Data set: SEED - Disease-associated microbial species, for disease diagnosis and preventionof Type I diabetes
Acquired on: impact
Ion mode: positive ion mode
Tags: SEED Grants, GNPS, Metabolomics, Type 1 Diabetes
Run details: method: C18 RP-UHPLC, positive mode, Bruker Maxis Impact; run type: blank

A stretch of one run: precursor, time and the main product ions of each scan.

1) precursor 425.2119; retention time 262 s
mass	int
123.0408	0.080
125.0951	0.056
209.0782	0.059
227.1288	0.064
231.0516	0.065
237.1595	0.096
245.0664	0.046
249.0669	0.062
251.1725	0.047
265.1035	0.047
273.1016	0.057
291.1078	0.054
351.2123	0.076
422.2195	0.056
422.2558	0.077
423.2012	0.190
423.2348	0.431
425.2130	1.000

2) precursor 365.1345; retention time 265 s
mass	int
105.0319	0.114
147.1195	0.092
163.1120	0.123
179.0007	0.087
197.0110	0.183
207.0957	0.085
215.0171	0.139
243.0931	0.099
247.0853	0.121
249.1444	0.084
251.1215	0.140
263.0809	0.140
293.1334	0.114
307.1888	0.264
349.2041	0.095
363.1748	0.658
363.2138	0.999
365.1335	1.000

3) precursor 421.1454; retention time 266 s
mass	int
109.1005	0.008
121.0995	0.009
149.1322	0.013
193.1199	0.008
229.0703	0.010
229.1440	0.008
261.1089	0.008
269.1033	0.008
269.1740	0.023
277.2132	0.012
287.1125	0.008
333.0911	0.014
335.1801	0.007
387.2018	0.008
401.2287	0.011
418.2254	0.007
419.2389	0.148
421.1449	1.000

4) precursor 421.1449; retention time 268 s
mass	int
109.0991	0.009
125.0932	0.009
149.0102	0.010
149.1319	0.013
151.1140	0.007
222.1184	0.010
229.0691	0.010
229.1418	0.007
247.0816	0.007
269.1729	0.020
277.2133	0.008
299.1107	0.009
333.0937	0.010
335.1800	0.016
369.1960	0.008
401.2248	0.008
419.2370	0.127
421.1452	1.000

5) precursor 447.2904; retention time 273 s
mass	int
123.0788	0.010
125.0956	0.013
160.9913	0.009
179.0006	0.019
197.0115	0.038
215.0213	0.051
227.1249	0.012
245.1372	0.011
251.1220	0.010
261.1076	0.031
309.1679	0.015
335.1801	0.056
377.1859	0.010
393.2224	0.016
433.2592	0.009
445.2231	0.025
445.2723	0.021
447.2907	1.000

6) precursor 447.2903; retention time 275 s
mass	int
123.0822	0.024
125.0944	0.026
179.0020	0.020
197.0129	0.043
215.0219	0.061
227.1255	0.042
245.0680	0.028
251.1247	0.024
261.1089	0.052
262.1113	0.022
291.1547	0.022
309.1671	0.033
313.0979	0.024
335.1791	0.059
393.2258	0.020
445.2183	0.036
445.2714	0.043
447.2910	1.000

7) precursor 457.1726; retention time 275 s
mass	int
105.0310	0.088
213.0433	0.152
227.0572	0.309
231.0525	0.594
232.0556	0.094
245.0679	0.604
249.0636	0.721
261.1066	0.235
263.0786	0.688
283.0836	0.099
287.0789	0.384
301.0952	0.614
302.0995	0.098
305.0892	0.239
319.1053	0.319
454.2124	0.573
455.2155	0.294
457.1716	1.000

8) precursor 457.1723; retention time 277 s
mass	int
213.0428	0.217
227.0567	0.202
231.0522	0.479
245.0678	0.682
249.0635	0.472
261.1093	0.266
263.0791	0.820
264.0821	0.119
287.0786	0.410
301.0930	0.579
305.0906	0.192
319.1030	0.289
387.2032	0.127
454.2097	0.769
454.2812	0.103
455.2155	0.283
455.2622	0.115
457.1736	1.000

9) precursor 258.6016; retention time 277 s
mass	int
95.0483	0.034
105.0334	0.574
106.0360	0.061
112.9905	0.032
133.0166	0.044
160.9907	0.199
163.0746	0.168
171.0328	0.039
179.0006	0.329
189.0447	0.034
191.0569	0.050
197.0110	0.640
198.0138	0.046
215.0214	1.000
216.0247	0.088
233.0332	0.059
234.9475	0.078
252.9517	0.035

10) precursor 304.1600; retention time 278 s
mass	int
105.0338	0.359
160.9888	0.187
179.0000	0.422
191.0584	0.193
197.0117	0.771
213.0770	0.162
215.0211	1.000
217.0753	0.107
231.0890	0.419
233.0302	0.119
247.0842	0.282
251.0939	0.215
253.1095	0.150
257.1051	0.114
269.1042	0.743
271.1216	0.165
287.1143	0.892
295.0833	0.144

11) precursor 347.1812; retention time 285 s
mass	int
95.0847	0.046
105.0326	0.077
123.0798	0.054
125.0931	0.067
133.1001	0.046
149.0962	0.073
189.0442	0.055
227.0580	0.072
229.0741	0.042
231.1010	0.047
233.0652	0.045
245.0676	0.188
246.0671	0.042
263.0777	0.198
289.1414	0.042
319.1039	0.049
345.1647	0.175
347.1807	1.000

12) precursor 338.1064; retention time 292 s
mass	int
105.0312	0.128
105.0732	0.127
131.0884	0.128
133.1001	0.217
135.0781	0.125
217.0738	0.126
229.0766	0.170
245.0709	0.272
255.1236	0.147
261.0956	0.150
273.1371	0.171
285.0971	0.198
312.9258	0.161
318.2418	0.441
336.1880	0.214
336.2193	0.287
336.2476	0.386
338.1077	1.000

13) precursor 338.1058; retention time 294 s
mass	int
105.0355	0.269
107.0837	0.168
135.1161	0.156
143.0860	0.124
151.1116	0.120
157.0989	0.126
229.0755	0.236
247.0880	0.118
285.1026	0.321
287.1137	0.191
294.9178	0.215
312.9304	0.160
318.1961	0.151
318.2415	0.298
335.1809	0.121
336.1849	0.293
336.2538	0.342
338.1068	1.000

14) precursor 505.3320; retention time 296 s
mass	int
149.0599	0.010
153.1262	0.008
181.1211	0.009
191.1043	0.010
227.1249	0.026
233.0786	0.013
245.1372	0.014
247.0846	0.008
261.1053	0.011
267.1574	0.013
283.1501	0.010
285.1014	0.015
351.1786	0.012
387.2055	0.009
471.2522	0.012
502.2783	0.013
503.2964	0.101
505.3312	1.000

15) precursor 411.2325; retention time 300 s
mass	int
163.1112	0.123
211.0631	0.184
229.0730	0.400
245.0688	0.116
247.0851	0.951
255.0907	0.159
257.0433	0.128
273.0978	0.160
285.1027	0.154
287.1153	0.133
351.1770	0.136
367.1773	0.187
369.1902	0.173
385.1872	0.133
387.2026	0.384
408.2396	0.283
409.2552	1.000
411.2342	0.693

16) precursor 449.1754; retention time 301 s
mass	int
125.0939	0.017
139.1095	0.015
193.1190	0.027
203.1257	0.018
227.1257	0.020
233.0779	0.018
241.1405	0.021
249.1466	0.018
259.1550	0.017
276.1946	0.050
277.2011	0.015
333.0933	0.263
333.2021	0.018
334.0954	0.043
351.2125	0.034
447.2360	0.099
447.2690	0.092
449.1758	1.000

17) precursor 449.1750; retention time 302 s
mass	int
125.0939	0.020
133.0637	0.103
139.1112	0.019
189.1116	0.020
193.1189	0.024
203.1251	0.021
227.1259	0.022
229.0651	0.031
233.0765	0.021
249.1432	0.019
259.1529	0.018
276.1947	0.083
333.0921	0.221
334.0957	0.043
351.2109	0.025
447.2332	0.105
447.2709	0.087
449.1758	1.000

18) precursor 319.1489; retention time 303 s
mass	int
105.0308	0.092
106.0351	0.064
107.0862	0.071
121.1020	0.081
135.0807	0.084
149.0605	0.067
150.0638	0.082
151.0633	0.063
181.1228	0.054
185.0416	0.053
191.0430	0.059
197.1151	0.168
227.0562	0.068
229.0759	0.088
245.0671	0.093
247.0839	0.126
317.1714	0.126
319.1487	1.000

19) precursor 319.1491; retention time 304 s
mass	int
93.0691	0.085
105.0343	0.113
117.0662	0.079
119.0838	0.110
121.0288	0.063
145.0989	0.081
149.0590	0.140
150.0639	0.079
191.0210	0.075
197.0109	0.062
197.1141	0.259
215.0213	0.130
227.0579	0.069
245.0657	0.099
259.0824	0.070
273.1008	0.063
317.1671	0.107
319.1489	1.000

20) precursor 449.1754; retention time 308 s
mass	int
105.0329	0.160
149.0216	0.233
149.0588	0.735
150.0624	0.036
191.1036	0.040
193.1188	0.051
229.0667	0.152
241.1425	0.051
261.1468	0.042
263.0756	0.033
327.1378	0.195
335.1786	0.054
351.2130	0.033
446.2584	0.040
446.3150	0.063
447.2354	0.272
447.2695	0.454
449.1754	1.000

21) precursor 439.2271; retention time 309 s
mass	int
105.0326	0.050
149.0559	0.043
211.0931	0.049
215.0526	0.038
227.0615	0.050
227.1287	0.059
229.0757	0.052
245.0694	0.055
247.0806	0.036
263.0725	0.064
267.1216	0.040
271.0797	0.036
320.1913	0.037
367.1778	0.036
369.1895	0.038
436.2717	1.000
437.2695	0.412
439.2284	0.814

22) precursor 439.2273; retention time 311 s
mass	int
95.0852	0.029
105.0331	0.036
109.1018	0.034
126.0589	0.037
149.0588	0.041
215.0226	0.045
229.0697	0.029
245.0707	0.096
247.0825	0.057
249.1472	0.048
259.0861	0.049
263.0749	0.040
283.0837	0.032
287.0755	0.036
337.2000	0.033
436.2719	1.000
437.2730	0.383
439.2277	0.728

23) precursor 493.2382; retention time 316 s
mass	int
125.0964	0.013
167.0678	0.018
191.1038	0.014
227.1257	0.013
245.1398	0.016
249.1054	0.025
263.0773	0.018
271.0864	0.011
289.0898	0.013
305.1379	0.021
337.1041	0.014
385.1296	0.013
403.1454	0.019
490.2456	0.016
490.3012	0.032
491.2631	0.088
491.2942	0.130
493.2387	1.000

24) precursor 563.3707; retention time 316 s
mass	int
125.0963	0.006
227.1251	0.013
251.1262	0.006
267.1546	0.007
323.1814	0.011
337.1021	0.012
338.1036	0.006
385.3075	0.006
415.2285	0.007
421.2518	0.008
445.2527	0.006
447.2702	0.018
503.2952	0.008
505.3081	0.011
506.3162	0.006
560.3212	0.012
561.3392	0.131
563.3712	1.000

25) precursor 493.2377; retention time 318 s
mass	int
125.0953	0.023
131.0841	0.016
163.1121	0.016
167.0691	0.021
233.0783	0.015
247.0827	0.016
249.1073	0.045
250.1082	0.017
289.1368	0.015
305.1337	0.032
385.1315	0.024
403.1468	0.026
421.1573	0.030
433.2521	0.018
490.2784	0.027
490.3389	0.044
491.2948	0.188
493.2367	1.000

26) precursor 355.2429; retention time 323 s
mass	int
91.0554	0.070
109.1001	0.078
121.0986	0.059
149.1327	0.056
151.1102	0.069
229.0754	0.065
243.0883	0.061
245.0669	0.113
247.0833	0.147
259.0880	0.060
261.1025	0.069
263.0786	0.068
273.0988	0.070
335.1892	0.289
336.1896	0.077
353.1973	0.658
353.2283	0.759
355.2427	1.000

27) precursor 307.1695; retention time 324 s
mass	int
95.0845	0.097
131.0009	0.085
149.0105	0.106
171.0326	0.105
189.0430	0.149
201.0400	0.105
209.0493	0.103
213.0418	0.129
217.0761	0.083
227.0581	0.324
229.0703	0.124
231.0502	0.119
245.0677	1.000
246.0706	0.098
247.0801	0.087
263.0793	0.483
269.1019	0.085
301.0957	0.116

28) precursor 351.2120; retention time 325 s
mass	int
109.1009	0.037
119.0841	0.038
163.0726	0.035
215.0572	0.044
227.0598	0.031
231.0872	0.037
233.0667	0.068
245.0663	0.052
247.0865	0.046
259.0837	0.034
259.1138	0.034
273.0999	0.043
285.0663	0.030
317.1748	0.039
333.2044	0.036
335.1894	0.220
349.1951	0.341
351.2116	1.000

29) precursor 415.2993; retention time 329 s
mass	int
217.0779	0.016
227.1263	0.013
233.0656	0.013
245.0674	0.020
247.0799	0.019
263.0778	0.028
317.1775	0.014
335.1887	0.073
336.1951	0.017
353.1966	0.146
354.1998	0.023
371.2071	0.077
372.2110	0.014
385.1867	0.028
389.2177	0.050
413.2253	0.036
413.2838	0.083
415.2997	1.000

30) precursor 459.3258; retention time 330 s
mass	int
97.0994	0.007
147.1165	0.007
211.1404	0.006
247.0855	0.007
263.0818	0.008
301.0998	0.005
353.1925	0.009
355.1793	0.012
369.1869	0.006
371.2042	0.009
387.2026	0.005
389.2159	0.006
417.1546	0.005
457.2502	0.037
457.3105	0.101
459.3260	1.000
